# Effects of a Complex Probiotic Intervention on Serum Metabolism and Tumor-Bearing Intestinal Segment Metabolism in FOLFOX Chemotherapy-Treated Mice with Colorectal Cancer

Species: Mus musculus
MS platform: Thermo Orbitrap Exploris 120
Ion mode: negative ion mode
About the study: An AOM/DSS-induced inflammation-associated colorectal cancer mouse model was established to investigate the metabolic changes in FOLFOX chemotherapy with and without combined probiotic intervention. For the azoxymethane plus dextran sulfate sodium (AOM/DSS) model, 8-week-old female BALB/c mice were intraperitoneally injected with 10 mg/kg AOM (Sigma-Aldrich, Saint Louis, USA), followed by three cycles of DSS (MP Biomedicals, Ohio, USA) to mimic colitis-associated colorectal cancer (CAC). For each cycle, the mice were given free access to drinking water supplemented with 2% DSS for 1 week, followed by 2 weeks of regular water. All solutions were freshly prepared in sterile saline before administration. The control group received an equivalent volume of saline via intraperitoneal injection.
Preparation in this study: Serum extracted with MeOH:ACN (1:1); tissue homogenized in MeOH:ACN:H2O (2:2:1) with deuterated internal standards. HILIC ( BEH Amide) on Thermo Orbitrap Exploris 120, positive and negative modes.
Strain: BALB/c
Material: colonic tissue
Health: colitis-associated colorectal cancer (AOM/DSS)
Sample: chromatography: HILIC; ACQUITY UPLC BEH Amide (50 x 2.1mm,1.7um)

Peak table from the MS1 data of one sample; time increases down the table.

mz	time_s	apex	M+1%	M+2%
846.558	104	3.6e5	-	-
84.732	104	2.8e5	-	-
845.557	104	2.8e5	-	-
84.951	104	2.8e5	-	-
819.538	104	2.2e5	-	-
862.531	104	2.0e5	-	-
848.530	104	1.9e5	-	-
600.361	104	1.9e5	-	-
805.600	104	1.8e5	-	-
687.547	104	1.7e5	-	-
322.113	104	1.6e5	-	-
619.311	104	1.5e5	-	-
379.098	104	1.1e5	-	-
420.124	104	1.1e5	-	-
252.071	104	9.1e4	-	-
569.355	105	1.0e6	24	-
747.563	105	5.0e5	56	-
146.027	105	2.5e5	-	-
750.538	105	2.3e5	-	-
166.983	105	1.1e5	-	-
203.029	105	9.7e4	-	-
110.975	105	6.8e5	-	-
629.319	105	6.3e5	-	-
516.344	105	6.0e5	-	-
577.321	105	3.6e5	-	-
374.074	105	3.3e5	-	-
504.344	105	2.9e5	-	-
574.346	105	2.3e5	-	-
174.992	105	2.2e5	-	-
351.083	105	1.7e5	-	-
323.072	105	1.5e5	-	-
149.046	105	1.1e5	-	-
566.344	106	1.0e6	-	-
733.547	106	7.9e5	36	-
555.340	106	4.9e5	-	-
578.299	106	4.6e5	-	-
646.367	106	4.5e5	-	-
603.376	106	4.2e5	-	-
142.020	106	3.3e5	-	-
628.321	106	1.9e5	-	-
455.176	106	1.5e5	-	-
392.181	106	1.4e5	-	-
454.118	106	9.9e4	-	-
200.049	106	9.1e4	-	-
257.238	106	9.0e4	-	-
156.001	106	8.5e4	-	-
552.365	107	6.4e5	-	-
905.515	107	6.1e5	49	-
553.324	107	3.7e5	-	-
121.029	107	2.5e5	-	-
112.003	107	1.8e5	-	-
131.034	107	1.6e5	-	-
87.020	107	1.3e5	-	-
148.007	107	9.6e4	-	-
565.264	107	8.9e5	-	-
562.349	107	8.8e5	-	-
577.359	107	8.6e5	-	-
620.352	107	8.1e5	-	-
582.374	107	7.8e5	-	-
969.663	107	7.5e5	-	-
636.325	107	6.1e5	-	-
371.242	107	5.9e5	-	-
434.237	107	5.6e5	-	-
869.551	107	4.0e5	-	-
98.020	107	2.7e5	-	-
550.348	107	2.5e5	-	-
164.056	107	2.4e5	-	-
622.329	107	2.2e5	-	-
642.276	107	2.0e5	-	-
206.020	107	1.9e5	-	-
423.153	107	1.8e5	-	-
219.174	107	1.7e5	-	-
350.057	107	1.1e5	-	-
951.615	108	8.5e5	-	-
229.155	108	8.4e5	11	-
130.014	108	8.2e5	-	-
485.090	108	7.3e5	27	-
953.631	108	6.8e5	-	-
88.004	108	5.0e5	-	-
655.355	108	4.8e5	-	-
909.544	108	4.7e5	58	-
642.359	108	4.0e5	-	-
75.008	108	3.2e5	-	-
362.127	108	1.8e5	-	-
328.095	108	1.2e5	-	-
96.009	108	1.2e5	-	-
182.988	108	1.2e5	-	-
413.289	108	1.1e5	-	-
949.598	109	9.7e5	49	-
640.343	109	5.4e5	-	-
83.025	109	5.3e5	-	-
965.572	109	4.4e5	-	-
98.028	109	2.4e5	-	-
289.067	109	2.2e5	-	-
98.021	109	2.2e5	-	-
474.296	109	2.2e5	-	-
236.104	109	1.5e5	-	-
164.071	109	1.3e5	-	-
124.040	109	1.2e5	-	-
153.981	109	1.2e5	-	-
254.005	109	1.1e5	-	-
250.144	109	9.1e4	-	-
947.583	109	1.2e6	-	-
547.274	109	8.6e5	43	-
193.001	109	7.1e5	-	-
73.029	109	6.3e5	-	-
563.248	109	6.2e5	-	-
578.342	109	5.8e5	-	-
562.221	109	5.8e5	35	-
284.266	109	5.2e5	-	-
653.340	109	5.1e5	-	-
98.395	109	4.8e5	-	-
652.308	109	4.8e5	-	-
144.030	109	4.6e5	-	-
536.334	109	4.5e5	-	-
179.031	109	4.3e5	-	-
484.280	109	4.0e5	-	-
473.115	109	3.6e5	-	-
604.308	109	3.1e5	-	-
367.097	109	2.7e5	-	-
86.024	109	2.5e5	-	-
520.256	109	2.5e5	-	-
98.506	109	2.4e5	-	-
641.088	109	1.7e5	-	-
551.085	109	1.6e5	-	-
221.154	109	1.5e5	-	-
72.993	109	1.4e5	-	-
878.493	109	1.2e5	-	-
113.035	109	1.0e5	-	-
383.075	109	1.0e5	-	-
327.092	110	1.0e6	-	-
921.567	110	9.5e5	43	-
915.617	110	8.7e5	44	-
881.514	110	8.6e5	53	-
247.111	110	7.9e5	-	-
524.332	110	7.3e5	-	-
111.947	110	4.3e5	-	-
523.276	110	3.4e5	-	-
542.285	110	2.9e5	-	-
190.017	110	2.8e5	-	-
366.134	110	2.6e5	-	-
356.170	110	1.9e5	-	-
209.044	110	1.8e5	-	-
166.061	110	1.7e5	-	-
305.055	110	1.7e5	-	-
272.033	110	1.6e5	-	-
112.040	110	1.5e5	-	-
125.035	110	1.2e5	-	-
395.032	110	1.1e5	-	-
213.051	110	1.1e5	-	-
361.123	111	1.1e6	-	-
887.589	111	8.8e5	52	-
937.539	111	5.2e5	-	-
931.611	111	4.7e5	62	-
99.955	111	4.0e5	-	-
152.995	111	3.6e5	-	-
290.051	111	2.1e5	-	-
225.016	111	2.0e5	-	-
241.045	111	1.9e5	-	-
179.037	111	1.8e5	-	-
182.031	111	1.5e5	-	-
552.328	111	1.2e5	-	-
111.031	111	9.7e4	-	-
293.174	111	1.1e6	22	-
536.206	111	9.7e5	32	-
627.323	111	7.0e5	-	-
97.175	111	6.2e5	-	-
478.292	111	5.7e5	-	-
626.294	111	5.5e5	-	-
109.071	111	4.8e5	-	-
629.339	111	3.5e5	-	-
650.474	111	3.0e5	-	-
161.035	111	2.1e5	-	-
134.047	111	2.1e5	-	-
287.061	111	1.3e5	-	-
146.024	111	1.2e5	-	-
213.087	111	1.2e5	-	-
174.022	111	1.1e5	-	-
810.525	112	1.2e6	60	18
79.957	112	1.1e6	-	-
458.263	112	8.7e5	-	-
871.556	112	6.8e5	-	-
488.089	112	5.8e5	24	-
612.314	112	5.8e5	-	-
578.293	112	5.6e5	-	-
838.556	112	4.7e5	46	-
510.319	112	4.6e5	-	-
594.270	112	4.4e5	41	-
109.040	112	4.3e5	-	-
258.054	112	4.0e5	-	-
958.546	112	3.6e5	-	-
626.343	112	3.2e5	-	-
158.060	112	2.9e5	-	-
321.049	112	2.3e5	-	-
616.261	112	2.2e5	-	-
243.001	112	1.2e5	-	-
164.035	112	1.1e5	-	-
103.039	112	9.3e4	-	-
250.950	113	7.9e5	-	-
626.267	113	7.0e5	-	-
586.299	113	5.4e5	-	-
476.276	113	4.7e5	25	-
494.240	113	4.6e5	-	-
106.041	113	4.1e5	-	-
861.545	113	3.5e5	-	-
510.213	113	3.0e5	-	-
95.025	113	2.8e5	-	-
392.032	113	2.2e5	-	-
148.040	113	1.9e5	-	-
308.000	113	1.8e5	-	-
194.056	113	1.7e5	-	-
520.263	113	1.7e5	-	-
126.030	113	1.4e5	-	-
283.254	113	1.1e5	-	-
100.004	113	1.1e6	-	-
574.298	113	8.7e5	-	-
325.040	113	8.5e5	-	-
664.378	113	7.9e5	-	-
303.058	113	7.4e5	-	-
616.345	113	6.5e5	-	-
680.351	113	5.8e5	-	-
233.029	113	5.7e5	-	-
957.627	113	4.1e5	-	-
414.125	113	3.9e5	-	-
275.008	113	3.4e5	-	-
97.004	113	2.3e5	-	-
158.988	113	1.8e5	-	-
115.998	113	1.5e5	-	-
227.066	113	1.5e5	-	-
183.027	113	1.4e5	-	-
261.054	113	1.3e5	-	-
808.509	113	1.1e5	-	-
336.060	113	1.0e5	-	-
596.427	114	7.4e5	33	-
833.514	114	3.8e5	-	-
236.991	114	2.4e5	-	-
203.999	114	1.9e5	-	-
325.062	114	1.3e5	-	-
832.507	114	1.2e5	-	-
297.242	114	1.2e5	-	-
419.105	115	1.0e6	-	-
790.434	115	9.4e5	47	-
441.087	115	8.9e5	-	-
594.411	115	8.7e5	-	-
177.040	115	7.8e5	-	-
676.331	115	6.9e5	-	-
524.276	115	6.6e5	-	-
457.061	115	6.4e5	-	-
171.040	115	4.2e5	-	-
289.054	115	4.2e5	-	-
788.541	115	3.1e5	52	-
506.323	115	3.0e5	-	-
786.526	115	1.7e5	-	-
368.023	115	1.1e6	-	-
571.128	115	1.0e6	28	-
730.377	115	7.1e5	45	-
972.441	115	6.7e5	-	-
325.107	115	6.4e5	-	-
620.129	115	5.8e5	-	-
556.322	115	5.6e5	-	-
636.102	115	5.5e5	22	-
530.299	115	5.3e5	-	-
592.395	115	5.0e5	-	-
305.045	115	4.6e5	-	-
637.307	115	3.8e5	-	-
841.186	115	3.7e5	-	-
235.108	115	3.6e5	-	-
366.104	115	3.2e5	-	-
263.039	115	3.1e5	-	-
439.093	115	2.3e5	-	-
530.172	115	1.5e5	-	-
1030.482	116	1.1e6	-	-
247.012	116	6.3e5	-	-
825.213	116	5.6e5	-	-
135.032	116	5.2e5	-	-
839.446	116	3.9e5	-	-
210.037	116	2.8e5	-	-
282.082	116	2.4e5	-	-
647.160	116	1.7e5	-	-
625.183	116	1.0e6	29	-
542.338	116	9.9e5	-	-
352.123	116	9.8e5	13	-
987.673	116	5.3e5	-	-
261.045	116	5.1e5	-	-
810.416	116	5.1e5	-	-
632.340	116	4.9e5	-	-
865.473	116	4.2e5	-	-
281.050	116	4.0e5	-	-
469.104	116	3.4e5	-	-
280.066	116	3.3e5	-	-
658.392	116	3.1e5	-	-
269.247	116	1.4e5	-	-
417.320	116	1.3e5	-	-
233.154	116	1.3e5	-	-
253.039	116	1.2e5	-	-
492.343	117	1.2e6	23	-
179.055	117	1.1e6	-	-
190.051	117	6.9e5	-	-
291.056	117	6.7e5	-	-
307.033	117	5.7e5	-	-
265.118	117	5.4e5	-	-
494.360	117	5.3e5	-	-
708.403	117	5.3e5	-	-
115.021	117	2.4e5	-	-
415.305	117	1.3e5	-	-
697.342	117	1.0e5	-	-
680.372	117	8.8e4	-	-
552.365	118	6.8e5	-	-
221.011	118	4.1e5	-	-
390.168	118	2.8e5	-	-
453.164	118	2.6e5	-	-
507.072	118	1.5e5	-	-
438.124	118	1.5e5	-	-
490.328	118	5.9e5	-	-
277.023	118	4.7e5	-	-
476.276	118	4.3e5	-	-
215.139	118	3.9e5	-	-
174.001	118	3.8e5	-	-
652.378	118	2.6e5	-	-
273.126	118	2.5e5	-	-
860.436	118	2.3e5	-	-
275.056	118	2.3e5	-	-
189.975	118	2.0e5	-	-
622.367	118	1.8e5	-	-
293.113	118	1.8e5	-	-
360.109	118	1.4e5	-	-
188.056	118	1.4e5	-	-
644.293	118	1.3e5	-	-
182.988	118	9.0e4	-	-
118.014	118	8.3e4	-	-
720.356	119	4.8e5	-	-
616.345	119	3.8e5	-	-
89.003	119	3.3e5	-	-
655.354	119	2.8e5	-	-
249.078	119	2.4e5	-	-
746.408	119	1.9e5	-	-
551.307	119	1.8e5	-	-
548.295	119	1.6e5	-	-
917.636	119	1.2e5	-	-
325.183	119	1.1e5	-	-
236.104	119	8.6e4	-	-
127.051	119	8.1e4	-	-
549.290	120	1.1e6	-	-
576.325	120	8.8e5	-	-
565.263	120	8.3e5	-	-
541.325	120	6.6e5	-	-
592.299	120	5.9e5	-	-
556.359	120	5.5e5	-	-
546.315	120	5.0e5	-	-
529.324	120	4.7e5	-	-
562.289	120	3.7e5	-	-
943.648	120	2.8e5	-	-
1000.471	120	2.2e5	-	-
146.024	120	1.0e5	-	-
180.077	120	8.3e4	-	-
450.296	120	6.4e5	-	-
468.307	120	4.9e5	-	-
171.014	120	3.9e5	-	-
350.057	120	1.6e5	-	-
547.275	120	1.5e5	-	-
133.031	120	1.4e5	-	-
901.601	120	1.3e5	-	-
256.019	120	1.1e5	-	-
550.311	121	5.9e5	-	-
903.617	121	4.2e5	-	-
566.285	121	4.2e5	-	-
728.359	121	2.2e5	-	-
98.020	121	1.3e5	-	-
474.074	121	1.0e5	-	-
197.056	121	9.5e4	-	-
515.308	122	7.6e5	-	-
520.300	122	6.7e5	25	-
536.274	122	5.5e5	-	-
608.251	122	1.9e5	-	-
791.353	122	1.8e5	-	-
807.328	122	1.6e5	-	-
393.197	122	1.4e5	-	-
287.062	122	1.1e5	-	-
227.066	122	9.3e4	-	-
180.041	122	8.6e4	-	-
424.281	122	9.9e5	-	-
330.202	122	1.8e5	-	-
325.201	122	1.2e5	-	-
521.259	122	1.1e5	-	-
161.913	122	9.5e4	-	-
254.032	122	9.2e4	-	-
111.019	123	9.4e5	-	-
239.986	123	3.5e5	-	-
196.047	123	1.7e5	-	-
136.891	123	1.4e5	-	-
418.109	123	1.3e5	-	-
98.030	123	1.2e5	-	-
329.014	123	1.2e5	-	-
409.083	123	1.1e5	-	-
300.056	123	9.3e4	-	-
425.982	123	8.7e4	-	-
428.035	123	8.7e4	-	-
369.227	124	9.7e5	25	-
231.035	124	3.4e5	14	-
467.300	124	3.4e5	-	-
